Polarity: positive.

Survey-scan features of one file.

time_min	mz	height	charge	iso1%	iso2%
16.83	562.499	5.4e1	-	-	-
16.83	670.577	3.9e1	-	-	-
16.83	546.466	3.5e1	-	-	-
16.83	215.128	2.6e1	-	-	-
16.83	326.860	1.3e1	-	-	-
16.84	526.500	4.1e1	-	-	-
16.84	427.270	3.3e1	-	-	-
16.84	571.458	3.2e1	-	-	-
16.84	685.579	2.9e1	-	-	-
16.84	555.523	2.8e1	-	-	-
16.84	635.583	5.7e1	-	-	-
16.84	652.629	4.5e1	-	-	-
16.84	663.610	4.5e1	-	-	-
16.84	615.516	4.1e1	-	-	-
16.84	496.457	2.6e1	-	-	-
16.84	531.351	1.7e1	-	-	-
16.84	136.026	1.6e1	-	-	-
16.85	581.538	4.8e1	-	-	-
16.85	567.526	4.2e1	-	-	-
16.85	537.486	3.7e1	-	-	-
16.85	229.134	3.2e1	-	-	-
16.85	482.440	2.2e1	-	-	-
16.86	718.634	5.1e1	-	-	-
16.86	631.554	4.4e1	-	-	-
16.86	657.570	3.6e1	-	-	-
16.86	508.458	2.9e1	-	-	-
16.86	758.679	2.5e1	-	-	-
16.86	584.469	2.4e1	-	-	-
16.86	528.514	1.8e1	-	-	-
16.86	499.465	9.4e0	-	-	-
16.87	554.525	4.9e1	-	-	-
16.87	591.516	4.4e1	-	-	-
16.87	158.964	4.3e1	-	-	-
16.87	549.465	3.1e1	-	-	-
16.87	547.462	2.9e1	-	-	-
16.88	692.641	5.1e1	-	-	-
16.88	645.539	4.2e1	-	-	-
16.88	589.513	3.5e1	-	-	-
16.88	742.648	3.1e1	-	-	-
16.88	555.531	2.9e1	-	-	-
16.88	523.471	2.6e1	-	-	-
16.88	771.687	1.7e1	-	-	-
16.88	491.398	1.7e1	-	-	-
16.88	619.402	1.2e1	-	-	-
16.89	630.553	5.7e1	-	-	-
16.89	595.566	5.6e1	-	-	-
16.89	619.550	5.2e1	-	-	-
16.89	645.557	4.8e1	-	-	-
16.89	520.450	2.8e1	-	-	-
16.89	111.023	2.1e1	-	-	-
16.89	147.931	1.3e1	-	-	-
16.90	524.487	4.8e1	-	-	-
16.90	522.457	4.5e1	-	-	-
16.90	649.601	4.4e1	-	-	-
16.90	704.640	4.3e1	-	-	-
16.90	643.547	4.1e1	-	-	-
16.90	587.490	3.4e1	-	-	-
16.90	229.141	2.8e1	-	-	-
16.90	776.716	2.7e1	-	-	-
16.90	507.437	1.5e1	-	-	-
16.90	808.661	1.1e1	-	-	-
16.90	602.524	5.3e1	-	-	-
16.90	704.627	4.4e1	-	-	-
16.90	601.494	4.4e1	-	-	-
16.90	512.482	4.1e1	-	-	-
16.90	673.580	3.8e1	-	-	-
16.90	730.636	3.6e1	-	-	-
16.90	102.098	1.8e1	-	-	-
16.91	548.488	4.4e1	-	-	-
16.91	695.589	4.2e1	-	-	-
16.91	567.526	4.2e1	-	-	-
16.91	670.576	3.8e1	-	-	-
16.91	584.569	2.8e1	-	-	-
16.91	217.105	1.8e1	-	-	-
16.91	454.408	9.1e0	-	-	-
16.92	638.609	5.8e1	-	-	-
16.92	595.556	5.3e1	-	-	-
16.92	600.515	3.6e1	-	-	-
16.92	689.610	3.3e1	-	-	-
16.92	498.466	2.5e1	-	-	-
16.92	754.655	2.1e1	-	-	-
16.92	477.381	1.2e1	-	-	-
16.93	631.541	5.1e1	-	-	-
16.93	696.600	4.5e1	-	-	-
16.93	669.558	2.6e1	-	-	-
16.93	723.601	1.9e1	-	-	-
16.93	102.078	9.6e0	-	-	-
16.94	630.543	5.7e1	-	-	-
16.94	637.598	4.1e1	-	-	-
16.94	586.490	3.7e1	-	-	-
16.94	653.616	3.5e1	-	-	-
16.94	573.480	2.5e1	-	-	-
16.94	514.513	2.1e1	-	-	-
16.94	492.413	1.4e1	-	-	-
16.94	365.878	1.0e1	-	-	-
16.95	579.527	5.7e1	-	-	-
16.95	672.581	4.8e1	-	-	-
16.95	663.609	4.7e1	-	-	-
16.95	577.503	4.6e1	-	-	-
16.95	575.487	3.8e1	-	-	-
16.95	494.434	2.7e1	-	-	-
16.95	793.560	1.9e1	-	-	-
16.95	743.612	1.4e1	-	-	-
16.95	691.617	4.9e1	-	-	-
16.95	657.560	3.1e1	-	-	-
16.95	585.467	2.1e1	-	-	-
16.95	725.646	2.0e1	-	-	-
16.95	442.269	1.9e1	-	-	-
16.95	583.451	1.6e1	-	-	-
16.96	685.587	2.6e1	-	-	-
16.96	527.488	2.2e1	-	-	-
16.96	171.153	1.3e1	-	-	-
16.97	550.488	5.5e1	-	-	-
16.97	551.499	4.2e1	-	-	-
16.97	585.460	2.5e1	-	-	-
16.97	544.471	1.7e1	-	-	-
16.98	621.401	4.0e1	-	-	-
16.98	792.535	3.3e1	-	-	-
16.98	639.612	2.7e1	-	-	-
16.98	430.893	2.7e1	-	-	-
16.98	102.135	2.6e1	-	-	-
16.98	170.100	1.3e1	-	-	-
16.99	516.418	1.2e1	-	-	-
17.00	560.484	3.5e1	-	-	-
17.00	149.025	2.2e1	-	-	-
17.00	594.371	1.9e1	-	-	-
17.00	136.024	1.2e1	-	-	-
17.01	338.764	4.1e1	-	-	-
17.01	284.177	3.2e1	-	-	-
17.01	211.169	1.5e1	-	-	-
17.01	617.526	5.1e1	-	-	-
17.02	537.476	3.5e1	-	-	-
17.02	584.563	2.9e1	-	-	-
17.02	598.592	2.5e1	-	-	-
17.02	719.541	1.4e1	-	-	-
17.03	629.542	3.2e1	-	-	-
17.03	537.877	1.8e1	-	-	-
17.04	639.599	4.6e1	-	-	-
17.04	792.552	4.4e1	-	-	-
17.04	498.474	2.9e1	-	-	-
17.04	743.661	2.6e1	-	-	-
17.04	541.519	2.1e1	-	-	-
17.05	637.593	5.6e1	-	-	-
17.05	672.596	5.2e1	-	-	-
17.05	724.638	2.8e1	-	-	-
17.05	530.437	2.4e1	-	-	-
17.05	186.147	1.8e1	-	-	-
17.05	472.465	1.4e1	-	-	-
17.05	583.438	1.4e1	-	-	-
17.06	536.479	5.2e1	-	-	-
17.06	642.550	5.2e1	-	-	-
17.06	612.622	2.9e1	-	-	-
17.06	558.472	2.7e1	-	-	-
17.06	716.628	4.7e1	1	66	-
17.06	508.447	4.5e1	-	-	-
17.06	520.449	4.2e1	-	-	-
17.06	496.459	3.8e1	-	-	-
17.06	714.633	3.3e1	-	-	-
17.06	712.614	3.2e1	-	-	-
17.06	469.903	2.9e1	-	-	-
17.06	542.530	2.9e1	-	-	-
17.06	719.664	2.6e1	-	-	-
17.06	236.978	1.9e1	-	-	-
17.07	597.560	5.4e1	-	-	-
17.07	526.503	5.3e1	-	-	-
17.07	599.480	4.2e1	-	-	-
17.07	563.487	4.1e1	-	-	-
17.07	512.487	3.8e1	-	-	-
17.07	102.133	3.3e1	-	-	-
17.07	587.483	2.8e1	-	-	-
17.07	697.589	2.6e1	-	-	-
17.08	682.602	5.5e1	-	-	-
17.08	534.465	4.8e1	-	-	-
17.08	732.664	4.3e1	-	-	-
17.08	368.374	4.1e1	-	-	-
17.08	532.453	3.9e1	-	-	-
17.08	766.502	3.6e1	-	-	-
17.08	215.124	3.3e1	-	-	-
17.08	651.515	3.3e1	-	-	-
17.08	543.426	2.0e1	-	-	-
17.09	659.583	4.7e1	-	-	-
17.09	586.492	4.5e1	-	-	-
17.09	615.513	4.1e1	-	-	-
17.09	734.702	3.8e1	-	-	-
17.09	182.190	3.4e1	-	-	-
17.09	740.648	3.2e1	-	-	-
17.09	772.683	2.9e1	-	-	-
17.09	527.492	1.7e1	-	-	-
17.09	490.416	1.4e1	-	-	-
17.09	468.433	1.3e1	-	-	-
17.10	510.459	4.9e1	-	-	-
17.10	743.449	4.6e1	-	-	-
17.10	569.532	4.4e1	-	-	-
17.10	601.495	4.4e1	-	-	-
17.10	556.544	3.5e1	-	-	-
17.10	505.407	2.0e1	-	-	-
17.11	668.567	5.7e1	-	-	-
17.11	567.525	5.2e1	-	-	-
17.11	684.586	5.2e1	-	-	-
17.11	537.476	3.8e1	-	-	-
